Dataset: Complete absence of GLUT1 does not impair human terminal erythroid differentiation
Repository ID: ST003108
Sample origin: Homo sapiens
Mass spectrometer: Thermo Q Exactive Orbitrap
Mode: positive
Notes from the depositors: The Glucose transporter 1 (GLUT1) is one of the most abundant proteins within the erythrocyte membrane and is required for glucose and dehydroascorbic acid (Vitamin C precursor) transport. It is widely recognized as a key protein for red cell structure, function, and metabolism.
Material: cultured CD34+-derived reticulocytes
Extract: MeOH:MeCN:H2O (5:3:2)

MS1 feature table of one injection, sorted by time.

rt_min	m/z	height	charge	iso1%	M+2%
2.50	688.5191	2.0e4	-	-	-
2.50	110.5221	1.7e4	-	-	-
2.50	455.3128	1.0e4	-	-	-
2.50	748.6155	9.7e3	-	-	-
2.50	712.4876	8.4e3	-	-	-
2.50	371.3155	6.3e3	-	-	-
2.51	424.3626	3.0e5	1	24	-
2.51	601.3522	2.4e5	1	39	-
2.51	561.3600	2.0e5	1	38	-
2.51	473.3444	1.8e5	1	29	-
2.51	505.2972	7.7e4	-	-	-
2.51	452.3939	6.5e4	1	27	-
2.51	401.3409	5.8e4	1	30	-
2.51	496.4201	5.1e4	1	25	-
2.51	407.3351	2.6e4	-	-	-
2.51	239.1486	2.0e4	-	-	-
2.51	451.3623	1.5e4	-	-	-
2.51	283.1746	8.4e3	-	-	-
2.51	385.2919	2.7e5	1	21	-
2.51	380.3366	2.4e5	1	21	-
2.51	363.3101	1.0e5	1	21	-
2.51	408.3678	9.5e4	1	27	-
2.51	195.1226	6.8e4	-	-	-
2.51	544.3391	4.0e4	1	33	-
2.51	415.3200	2.0e4	-	-	-
2.51	357.2396	1.2e4	-	-	-
2.52	151.0964	7.6e4	-	-	-
2.52	566.3210	1.3e4	-	-	-
2.52	538.3134	1.2e4	-	-	-
2.53	327.3002	2.9e5	1	20	-
2.53	341.2659	2.2e5	1	18	-
2.53	336.3104	6.9e4	1	25	-
2.53	364.3415	6.6e4	1	20	-
2.53	372.3580	5.8e4	-	-	-
2.53	319.2839	4.4e4	-	-	-
2.53	280.2631	1.6e4	-	-	-
2.53	508.3029	1.4e4	-	-	-
2.53	107.0707	1.4e4	-	-	-
2.53	320.3156	1.3e4	-	-	-
2.53	818.5637	9.0e3	-	-	-
2.53	413.2864	8.6e3	-	-	-
2.54	336.3257	1.6e5	1	24	-
2.54	376.3181	9.2e4	1	22	-
2.54	365.2561	2.8e4	-	-	-
2.54	399.3940	2.0e4	-	-	-
2.54	312.3255	9.6e3	-	-	-
2.54	257.1357	5.3e3	-	-	-
2.55	116.1436	2.6e4	-	-	-
2.55	311.2940	1.0e4	-	-	-
2.56	552.3288	8.5e4	1	28	-
2.56	574.3107	1.8e4	-	-	-
2.56	691.5090	1.4e4	-	-	-
2.56	130.0499	8.9e3	-	-	-
2.56	128.1071	6.8e3	-	-	-
2.56	666.6029	6.1e3	-	-	-
2.57	454.2922	1.5e5	1	24	-
2.57	476.2743	3.3e4	1	24	-
2.57	320.2873	9.7e3	-	-	-
2.57	498.2559	8.3e3	-	-	-
2.57	837.6765	5.6e3	-	-	-
2.57	281.1646	5.0e3	-	-	-
2.57	795.6060	6.2e3	-	-	-
2.57	617.1797	5.6e3	-	-	-
2.58	341.3159	1.9e5	1	24	-
2.58	363.2977	1.5e5	1	25	-
2.58	297.2397	1.3e5	1	16	-
2.58	352.3205	7.1e4	1	19	-
2.58	374.3025	5.0e4	-	-	-
2.58	275.2578	5.0e4	-	-	-
2.58	386.3735	3.5e4	-	-	-
2.58	397.3793	1.1e4	-	-	-
2.58	240.1091	8.7e3	-	-	-
2.58	803.5373	8.3e3	-	-	-
2.58	801.5540	8.2e3	-	-	-
2.58	552.4019	6.4e3	-	-	-
2.58	171.0993	6.1e3	-	-	-
2.59	578.3446	2.9e4	1	33	-
2.59	728.5191	6.3e3	-	-	-
2.59	135.1168	6.2e3	-	-	-
2.59	193.1586	5.8e3	-	-	-
2.60	73.0656	1.1e5	-	-	-
2.60	85.0655	2.9e4	-	-	-
2.60	427.2450	9.6e3	-	-	-
2.60	111.5222	6.7e3	-	-	-
2.61	300.2893	6.4e4	-	-	-
2.61	282.1359	5.7e4	2	36	-
2.61	563.2646	4.5e4	1	33	-
2.61	702.5356	1.7e4	-	-	-
2.61	383.3303	1.6e4	-	-	-
2.61	772.5482	1.6e4	1	51	-
2.61	813.5444	1.2e4	-	-	-
2.61	824.6495	1.1e4	-	-	-
2.61	856.5730	8.2e3	-	-	-
2.61	536.1647	7.3e3	-	-	-
2.61	798.5284	6.4e3	-	-	-
2.61	773.5867	6.2e3	-	-	-
2.62	718.5368	9.8e4	1	46	-
2.62	480.3079	6.4e4	1	28	-
2.62	754.5677	5.3e4	-	-	-
2.62	689.5580	4.3e4	1	41	-
